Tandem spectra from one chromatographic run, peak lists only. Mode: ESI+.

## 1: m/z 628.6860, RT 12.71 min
628.6841/999
609.0324/32
608.7042/29
623.3594/28
569.8426/23
569.7096/23
601.4810/23
373.1985/22
623.6997/22
309.1758/22
300.1891/22
116.0997/18
513.9362/16
609.0792/15
612.0225/15
622.3570/15
606.0511/14
579.0091/14
177.1137/12
282.1899/12
67.0177/11
117.0920/11

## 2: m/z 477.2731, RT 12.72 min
477.2754/999
473.2757/53
221.1382/53
473.5342/42
177.1147/31
199.1263/29
287.1833/28
265.1635/26
467.7870/22
472.2744/19
466.7705/16
243.1479/15
473.7721/14
411.2367/13
351.1982/13
462.5359/12
307.1567/12
302.1784/11
345.8639/11
89.0519/10
459.2741/10
124.0802/10

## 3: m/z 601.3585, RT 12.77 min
601.3582/999
243.1539/46
597.3423/45
441.2671/32
221.1429/30
229.1302/29
595.3439/20
73.0257/20
596.9891/20
397.7384/19
566.6790/17
484.9978/15
479.2514/12
597.4479/8
331.7086/6

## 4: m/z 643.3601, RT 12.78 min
643.3593/999
623.3774/24
270.8361/20
210.1146/19
629.3792/16
610.4585/15
117.0885/15
636.6700/14
177.1062/13
329.1705/13
624.0551/10
638.0289/10
634.4767/9
221.1397/9

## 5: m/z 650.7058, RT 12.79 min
650.7053/999
630.7136/48
89.0614/40
631.0373/34
648.2113/25
636.0087/24
254.1411/21
117.0888/17
531.1021/17
645.7047/16
631.3632/14
629.0173/14
563.9745/13
309.1914/12
648.2856/10
636.9592/10
540.3084/8

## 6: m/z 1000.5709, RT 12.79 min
1000.5745/999
999.0349/6
998.7654/6
993.1708/6

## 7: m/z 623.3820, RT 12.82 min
623.3834/999
265.1635/72
221.1371/36
177.1124/35
266.1689/26
222.1442/26
243.1541/25
117.0928/23
287.1762/21
594.6923/18
288.1807/13
199.1206/13
397.7502/12
89.0575/12
574.3514/12
87.0447/12
397.2369/12
353.2178/11
278.1973/10
311.1958/9
481.2564/9
419.7590/9

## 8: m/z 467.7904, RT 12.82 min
467.7892/999
309.1930/60
155.1003/38
265.1691/34
146.0956/27
87.0416/26
243.1524/25
279.8360/23
177.1089/23
294.8526/19
234.1623/18
419.2525/18
102.0676/17
221.1352/17
89.0592/17
287.1855/16
200.1247/16
459.2748/14
223.1527/13
382.9095/12
397.2427/12
331.7127/11

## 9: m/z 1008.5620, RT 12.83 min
1008.5591/999
679.5648/22
995.8984/14
969.0749/13
964.9096/8
976.5330/8
977.5538/6
1003.7149/6

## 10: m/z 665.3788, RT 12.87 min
665.3769/999
645.3840/38
659.5747/31
636.3651/31
652.5814/30
131.0585/30
571.5887/30
662.1367/30
662.4692/30
612.6284/30
219.1101/30
133.0863/29
204.7710/28
556.8724/27
645.7185/26
243.1489/24
643.6878/23
569.4226/21
485.2834/20
651.6746/18
637.2120/16
177.1085/15

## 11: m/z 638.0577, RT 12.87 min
638.0569/999
221.1384/30
243.1509/27
632.3764/25
157.0886/21
287.1766/18
199.1220/17
353.2104/14
617.3606/14
419.2615/13
396.7321/12
89.0573/12
177.1124/12
133.0874/11
266.1619/11
155.1005/11
463.7757/11
551.8339/9
161.1152/8
573.3538/8
443.2783/8
219.1165/6

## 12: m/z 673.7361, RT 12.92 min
673.7340/999
667.3915/44
653.3961/35
670.5088/34
579.0172/34
668.3829/34
634.9407/34
671.5197/33
144.0756/24
660.8771/18
133.0837/18
602.0601/17
175.0974/17
331.2103/16
667.7217/16
243.1469/16
134.0876/15
450.2882/15
653.0479/15
298.1723/15
507.2866/13
424.4540/12

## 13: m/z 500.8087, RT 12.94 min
500.8087/999
243.1521/42
133.0872/37
265.1642/26
397.2444/24
80.0539/22
309.1925/22
426.9354/21
250.8295/19
465.5492/18
89.0608/18
281.1107/18
279.8359/18
73.0639/16
459.3505/16
419.2590/14
353.7185/14
294.8513/13
262.9165/13
397.9089/12
368.2324/12
367.8932/12

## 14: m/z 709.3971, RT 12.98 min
709.3959/999
707.5073/50
707.0640/50
706.7965/41
687.7227/36
694.7397/29
705.5034/29
706.4996/29
639.0330/27
706.4046/27
659.4862/27
695.0552/27
696.2258/27
704.4231/26
694.7086/26
689.7505/21
639.9813/16
675.2694/16
696.3731/14
496.2813/14
702.7472/13
703.0762/13

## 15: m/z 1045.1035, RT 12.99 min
1045.1033/999
1033.5980/8
566.7966/7

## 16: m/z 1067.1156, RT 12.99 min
1067.1172/999
1032.3723/10
1036.8558/6

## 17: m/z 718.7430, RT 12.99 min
718.7433/999
712.2652/16
631.2950/16
715.4470/16
694.4075/16
294.8302/14
265.1714/9
697.0703/9
715.0933/7

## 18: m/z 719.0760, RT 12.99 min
719.0756/999
166.0946/9
704.0347/9
133.0822/7
699.1700/6
419.2219/5

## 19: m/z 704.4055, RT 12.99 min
704.4050/999
701.5634/24
701.4927/23
702.2292/23
702.1342/21
659.9050/21
670.9279/21
188.1059/21
701.4010/21
701.7734/20
87.0436/14
536.9818/10
89.0620/8
682.7225/7
177.1144/7
611.3344/6
702.2927/6
668.5620/6

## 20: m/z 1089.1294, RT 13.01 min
1089.1290/999
1088.6283/653
1088.7633/34
1088.4102/14
1089.4019/13
1088.5016/11
1087.7417/10
1088.9478/8
1089.4708/8
1088.8684/6

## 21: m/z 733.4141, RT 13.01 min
733.4180/999
728.6805/15
728.7585/15
254.1452/15
727.7315/15
730.1862/15
724.6353/15
722.3405/15
731.5869/12
731.2200/11
729.5038/10
697.0316/9
709.9486/5

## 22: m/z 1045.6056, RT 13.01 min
1045.6050/999
1042.7157/26
1044.0397/25
1042.7693/11
858.1289/9

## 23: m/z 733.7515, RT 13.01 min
733.7524/999
707.8718/12
731.1970/11
724.6855/10
722.4648/7
654.5313/7
719.0818/6

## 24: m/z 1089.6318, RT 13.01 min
1089.6312/999
1086.4878/17

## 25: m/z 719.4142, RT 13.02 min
719.4151/999
133.0865/22
717.3926/21
716.7850/20
717.1887/19
461.2638/15
298.1725/13
298.6725/12
155.1008/11
87.0444/10
717.7574/9

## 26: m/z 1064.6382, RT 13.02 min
1064.6367/999
1060.9666/14
89.0596/11
133.0825/10
1053.3817/10
1056.9821/9
1059.0699/8
963.1783/7

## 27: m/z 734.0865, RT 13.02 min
734.0856/999
719.0650/20
731.5040/19
732.2263/18
731.8547/18
705.5871/17
723.7895/12
689.5377/11
729.1239/9
730.4949/9
340.1884/9
597.6343/8
718.7286/7

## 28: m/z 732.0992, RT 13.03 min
732.0991/999
727.0770/24
730.0200/20
729.3641/20
729.9219/18
722.7632/18
728.5811/18
726.0901/16
192.0993/13
716.7153/13
667.0640/11
210.1137/10
117.0904/10
630.9802/9
729.0649/9
166.0914/9
473.7579/8
726.4238/7
639.8340/7
712.7691/7
711.7254/7
694.2607/6

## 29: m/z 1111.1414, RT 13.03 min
1111.1400/999
1109.4071/12
171.0831/6

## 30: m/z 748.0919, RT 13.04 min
748.0925/999
746.3697/15
650.2250/14
740.4622/14
579.8221/14
735.8222/14
741.6982/11
472.7955/10
743.5333/9
742.0689/9
731.7250/7
133.0629/7
324.8515/6
744.7956/6
188.1038/5
642.3527/5

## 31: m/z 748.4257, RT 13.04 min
748.4270/999
746.2615/14
746.7944/14
597.5805/13
746.1754/12
125.0613/10
733.3970/10
535.3261/9
665.8185/9
695.6012/8
744.9960/6
731.4015/6
733.7410/6

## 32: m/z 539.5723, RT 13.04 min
539.5723/999
133.0843/51
534.8352/22
177.1121/22
221.1380/21
518.0558/20
517.5505/20
478.2831/19
243.1539/19
534.3181/16
390.2276/16
336.6957/16
391.7373/16
419.2512/14
265.1635/14
210.1145/14
345.8659/13
144.0787/11
309.1951/10
220.1357/9
449.2571/9
508.0971/8

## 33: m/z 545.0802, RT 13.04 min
545.0812/999
133.0867/56
519.0715/28
367.8921/25
177.1131/23
265.1635/22
155.1014/18
463.5273/17
191.7675/15
89.0571/14
485.9707/13
80.0551/13
353.2182/13
456.9480/12
530.8300/12
477.2506/12
397.2386/12
73.0624/11
279.8189/11
221.1415/10
514.9897/10
529.9277/10

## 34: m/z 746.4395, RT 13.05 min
746.4398/999
739.2404/21
743.8401/21
737.2064/21
740.5754/20
744.5844/20
712.5562/20
744.8658/20
134.0861/19
730.7064/16
73.0626/16
743.3539/13
662.3810/13
711.9749/12
741.0965/12
740.8024/12
133.0822/11
726.0706/10
744.2609/10
741.1389/7
646.6945/5
667.8449/5

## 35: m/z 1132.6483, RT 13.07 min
1132.6494/999
1114.8250/18
1128.3527/17
1121.2639/7
1128.7241/6
1109.9586/6

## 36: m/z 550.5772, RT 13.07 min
550.5749/999
265.1438/32
345.8636/31
144.0786/30
397.9120/30
446.2615/29
538.5307/28
496.8016/24
155.1024/21
117.0916/19
221.1432/19
254.1659/18
386.2279/17
544.2588/17
177.1117/16
331.1978/16
80.0522/15
545.2935/15
411.8642/15
360.4139/14
534.6131/13
73.0664/13

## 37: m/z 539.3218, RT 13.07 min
539.3223/999
133.0890/47
146.0914/43
243.1480/42
448.9300/34
287.1761/29
501.7949/27
89.0589/25
534.3304/23
265.1680/21
295.1844/21
533.7919/20
221.1300/18
399.2618/18
301.8459/17
477.9516/14
494.1653/13
497.5241/11

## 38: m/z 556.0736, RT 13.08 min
556.0812/999
243.1516/37
133.0848/24
324.2108/24
221.1398/21
441.2702/21
382.8783/21
177.1144/19
499.9689/19
364.2048/19
550.8038/18
302.1740/17
485.2986/16
544.8265/15
471.1680/15
467.2503/15
280.1733/15
175.0961/14
383.2085/14
371.2227/13
89.0619/12
178.1171/12

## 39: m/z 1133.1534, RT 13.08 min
1133.1539/999
1129.3071/18
1128.9379/17
1130.4377/17
1125.1149/17
1047.6442/6

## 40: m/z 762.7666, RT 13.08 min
762.7667/999
755.9493/20
727.2194/19
759.6059/19
758.8964/19
751.8157/18
758.1655/18
740.5831/18
760.2172/18
747.3940/18
756.6206/18
741.4239/12
610.8185/11
648.0510/10
741.0093/10
741.0839/9
670.7421/8
276.1525/6

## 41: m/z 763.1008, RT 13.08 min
763.1011/999
703.1129/17
756.8531/16
761.3693/16
735.7719/16
87.0465/16
681.2628/13
752.9426/13
623.0306/7
758.8102/7
748.4229/7
761.4116/7
758.8591/5

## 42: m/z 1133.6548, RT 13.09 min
1133.6566/999
1131.1729/14
1088.7178/14
1096.0282/10
1098.0265/8

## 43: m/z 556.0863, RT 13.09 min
556.0876/999
133.0838/37
265.1682/27
221.1374/24
177.1107/22
89.0595/21
124.0838/20
529.8219/20
111.0443/19
340.7456/15
232.1300/15
331.2000/15
199.1279/15
353.2209/14
527.0894/13
397.2478/13
516.3177/12
287.1760/11
223.0278/10
455.9440/10
394.2517/10
441.2598/9

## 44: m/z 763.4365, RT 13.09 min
763.4359/999
761.9055/31
760.7211/17
759.0818/16
751.1407/16
758.3339/16
427.4056/15
698.0407/12
179.1069/10
661.8253/9
709.6051/9
747.3808/7

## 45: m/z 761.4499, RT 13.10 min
761.4503/999
758.6757/21
757.2405/20
757.5067/20
755.9374/19
756.9438/19
749.5959/19
759.5107/19
691.7305/14
741.4332/14
740.7586/11
84.9957/11
746.4128/10
755.4286/10
758.8320/10
628.3905/10
758.4161/8
408.7418/8
745.3973/8
757.6837/7
133.0907/7
515.2778/7

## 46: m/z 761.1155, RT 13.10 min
761.1142/999
133.0850/26
757.0928/23
758.2457/23
758.9745/23
745.4550/23
756.1144/23
758.4700/22
758.0057/22
254.1399/20
294.1539/19
673.9111/15
753.7347/15
89.0577/11
740.7532/10
423.7285/9
748.9376/8
184.0741/8
754.7870/7
636.7996/6
741.3955/5

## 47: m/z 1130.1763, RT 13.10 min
1130.1746/999
1127.5950/29
1124.8407/25
1126.1342/23
177.1119/8
1087.8894/8
1062.4497/7
1125.7594/6
133.0859/5

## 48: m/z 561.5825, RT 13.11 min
561.5826/999
556.6035/34
539.8105/29
175.0888/29
545.5538/26
424.7512/24
470.3207/20
221.1389/20
549.2907/19
199.1257/19
436.2671/18
537.7802/17
177.1138/14
550.3074/13
549.7962/12
345.8715/11
389.3972/10
397.2399/8
460.2874/8
302.1716/8

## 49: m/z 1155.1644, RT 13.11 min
1155.1641/999
1069.2635/20
1151.9849/19
765.6070/6
1113.7927/6
1153.1665/6

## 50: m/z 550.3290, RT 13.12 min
550.3293/999
221.1392/29
331.1946/26
338.8576/25
298.1740/22
233.1314/21
279.8430/20
545.0906/20
538.4542/20
518.2927/17
545.5804/17
243.1191/16
251.1351/16
464.9238/14
525.8500/14
279.8223/14
286.1889/14
488.9347/12
302.1766/11
419.2529/11
265.1629/10
397.7445/9

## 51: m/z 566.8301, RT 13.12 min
566.8318/999
243.1564/32
316.8583/29
265.1691/27
177.1096/26
403.2281/25
287.1760/23
554.7913/23
419.7422/21
297.2000/20
166.0907/18
298.6728/17
375.2244/17
367.0413/17
556.0511/16
535.0306/14
309.6967/14
550.3259/13
254.1416/12
561.8167/10
310.9735/10
353.2185/9

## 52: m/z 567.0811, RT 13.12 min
567.0884/999
221.1412/47
177.1102/34
89.0608/33
265.1693/33
562.8142/23
280.1782/22
294.8575/19
550.2823/18
199.1257/18
555.0477/17
133.0840/17
455.9492/15
210.1164/14
243.1656/14
323.9028/14
529.3314/14
236.1497/14
515.3143/14
102.0676/12
197.2498/12
496.5524/11

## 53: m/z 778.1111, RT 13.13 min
778.1113/999
775.0452/27
776.2339/25
772.5349/24
774.3280/23
769.3960/22
776.4147/19
776.3633/17
762.7408/15
763.0907/14
760.7479/13
681.5384/11
117.0660/10
776.5009/9

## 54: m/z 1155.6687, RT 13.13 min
1155.6708/999
1143.2389/21
998.9403/10
1118.5256/9
1153.9518/7

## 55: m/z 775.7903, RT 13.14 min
775.7911/999
773.5342/22
773.3353/21
742.7384/21
773.0269/17
767.9202/16
276.1617/16
323.8453/16
437.2267/15
755.4268/15
83.0470/12
714.3990/11
770.4521/11
763.7189/9
769.9665/8
265.1641/8
684.3806/7
770.5074/6
717.6075/6
770.7676/6

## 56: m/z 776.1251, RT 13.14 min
776.1246/999
774.5604/23
761.3466/21
768.2657/21
772.7421/21
739.7481/21
757.5719/21
742.7249/21
767.9967/21
761.2090/21
772.5344/19
703.2183/16
774.3043/15
590.7296/12
142.9980/10
754.7803/9
604.3951/9
770.4556/9
763.1099/9
769.0031/8
255.1955/8
761.4259/6

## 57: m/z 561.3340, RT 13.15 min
561.3329/999
556.5898/38
316.1747/37
89.0597/37
325.9500/36
534.8147/33
133.0866/31
447.9508/26
254.1395/23
556.8486/22
369.9711/21
375.2270/18
360.8739/18
515.8012/18
408.2464/14
333.1855/14
524.1059/14
351.0360/13
188.1016/13
235.0273/12
552.0438/11
331.1924/11

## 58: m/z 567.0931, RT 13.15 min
567.0939/999
221.1388/40
309.1945/37
133.0836/34
265.1698/28
545.0775/27
556.0807/25
543.9935/23
553.2519/23
89.0578/18
514.8585/17
419.2554/16
309.6961/16
503.3069/15
439.8215/15
555.0560/14
441.2706/14
73.0633/14
530.3275/13
113.0601/13
485.2980/12
540.5739/12

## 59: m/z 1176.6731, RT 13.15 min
1176.6753/999
1175.1599/27
1171.8103/22
1116.9391/22
1167.3422/12
541.0673/10
748.7962/9
1120.9664/9
1167.5690/7
1142.6525/6
1154.6487/6
978.8823/5

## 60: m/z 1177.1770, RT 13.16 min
1177.1787/999
1175.4534/16
1174.4562/12

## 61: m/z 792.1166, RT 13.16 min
792.1188/999
789.4282/18
784.8146/15
787.9346/15
784.0544/15
760.3953/15
776.2930/15
789.2980/15
788.7817/14
565.2021/14
784.6746/14
787.7722/14
760.5085/10
770.1506/10
166.0881/10
777.4347/8
782.5831/7
790.2718/7
89.0574/6
790.5604/6
623.0845/6

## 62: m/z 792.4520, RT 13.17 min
792.4521/999
790.5710/33
788.9170/31
790.6873/25
788.3259/24
776.3988/24
789.8126/23
781.6255/23
788.8684/23
789.0342/22
786.4590/21
779.8524/18
788.5363/17
78.0040/17
790.6422/16
777.7720/11
790.4039/8
738.4109/8
591.9531/8
523.5814/7
787.0900/6
786.7880/6

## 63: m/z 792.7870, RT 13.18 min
792.7873/999
791.2299/26
788.4136/25
781.2369/25
750.1561/24
718.8015/24
790.5140/24
790.2056/23
784.9285/21
744.3940/18
778.1080/18
769.4271/12
787.2474/11
740.9769/10
677.3716/8

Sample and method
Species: Mus musculus
Acquired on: 6545 Q-TOF LC/MS
Sample: health: ARDS; extract: chloroform-methanol-water (1:3:1); treatment: ARDS, LPS; material: bronchoalveolar lavage fluid; latitude and longitude as deposited: 40.00 N, 83.02 W
Project: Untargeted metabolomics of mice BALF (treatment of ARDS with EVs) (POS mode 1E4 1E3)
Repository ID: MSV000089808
